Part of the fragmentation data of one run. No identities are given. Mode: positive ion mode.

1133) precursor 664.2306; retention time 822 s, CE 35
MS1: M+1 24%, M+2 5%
strong (>30%): 264.949 306.893 364.694 438.747 496.585
medium (5-30%): 211.029 229.081 255.090 286.991 314.720 322.991 402.769 421.026 454.747 495.784 592.748 628.528
weak (<5%): 269.062

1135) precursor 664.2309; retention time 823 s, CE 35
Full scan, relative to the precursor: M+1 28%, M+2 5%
strong (>30%): 264.975 307.005 364.721
medium (5-30%): 211.030 229.100 255.077 322.854 402.887 421.067 438.225 438.862 454.759 460.498 496.214 496.907 592.731 627.941 628.675

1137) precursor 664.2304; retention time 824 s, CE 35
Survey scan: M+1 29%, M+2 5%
strong (>30%): 306.860 364.812
medium (5-30%): 211.007 254.982 264.833 286.883 314.780 322.920 421.035 438.228 438.883 454.698 460.748 495.866 496.580 592.818 628.663
weak (<5%): 627.856

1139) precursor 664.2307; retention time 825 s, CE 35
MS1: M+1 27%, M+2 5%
strong (>30%): 265.031 306.998 364.810 438.663
medium (5-30%): 211.023 229.011 255.069 286.832 322.895 347.073 402.866 420.992 454.962 460.850 495.737 496.521 592.798 628.629

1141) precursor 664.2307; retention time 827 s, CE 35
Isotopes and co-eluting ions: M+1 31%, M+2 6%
strong (>30%): 264.950 306.921 364.822 438.749
medium (5-30%): 211.070 229.048 254.972 273.029 322.920 347.104 364.126 421.172 460.663 495.982 592.535 628.105 628.824
weak (<5%): 314.689

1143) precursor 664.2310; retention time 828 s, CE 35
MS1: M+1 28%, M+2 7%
strong (>30%): 364.674
medium (5-30%): 210.989 229.086 255.003 264.976 268.986 286.919 307.008 322.912 420.916 436.916 454.920 460.699 496.034 496.721 592.613 628.044 628.707

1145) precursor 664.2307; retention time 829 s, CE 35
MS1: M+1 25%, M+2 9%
strong (>30%): 264.985 306.994 364.924 438.771
medium (5-30%): 211.051 228.975 255.000 286.869 322.855 364.129 402.868 420.970 454.766 478.557 496.518 592.535 627.725 628.593

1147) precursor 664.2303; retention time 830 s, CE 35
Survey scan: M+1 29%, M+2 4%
strong (>30%): 264.950 364.763 438.732 496.446
medium (5-30%): 211.058 228.913 254.971 268.913 286.928 306.960 322.751 420.940 436.650 454.747 460.519 592.769 628.104 628.818

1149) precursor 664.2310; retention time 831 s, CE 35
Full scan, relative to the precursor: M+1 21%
strong (>30%): 264.947 306.929 364.758 438.745 496.574 628.548
medium (5-30%): 211.048 229.042 255.026 272.841 286.881 322.970 324.739 402.671 421.058 438.104 460.672 592.684

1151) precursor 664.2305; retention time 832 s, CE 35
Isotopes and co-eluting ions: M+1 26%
strong (>30%): 264.925 306.937 364.854
medium (5-30%): 211.089 229.084 255.119 272.790 322.897 364.166 402.880 420.949 437.819 454.957 460.680 496.538 610.919 627.608 628.469

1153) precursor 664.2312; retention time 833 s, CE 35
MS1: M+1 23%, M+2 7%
strong (>30%): 264.948 306.886 364.939 438.688 496.575
medium (5-30%): 211.102 229.061 255.049 273.060 286.799 314.833 322.892 364.190 402.843 420.959 514.532 592.498 628.390

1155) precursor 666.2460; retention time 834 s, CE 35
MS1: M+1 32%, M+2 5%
strong (>30%): 364.845 458.773 516.582 648.793
medium (5-30%): 265.018 284.907 306.912 325.043 326.827 342.855 365.801 457.002 474.827 496.573 498.780 628.317 630.917 648.143

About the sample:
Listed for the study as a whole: Lotus japonicus, blank sample
Instrument: LTQ-FT (Thermo Fisher Scientific)
This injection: tissue: flower; ecotype: MG-20; organism: Lotus japonicus
Data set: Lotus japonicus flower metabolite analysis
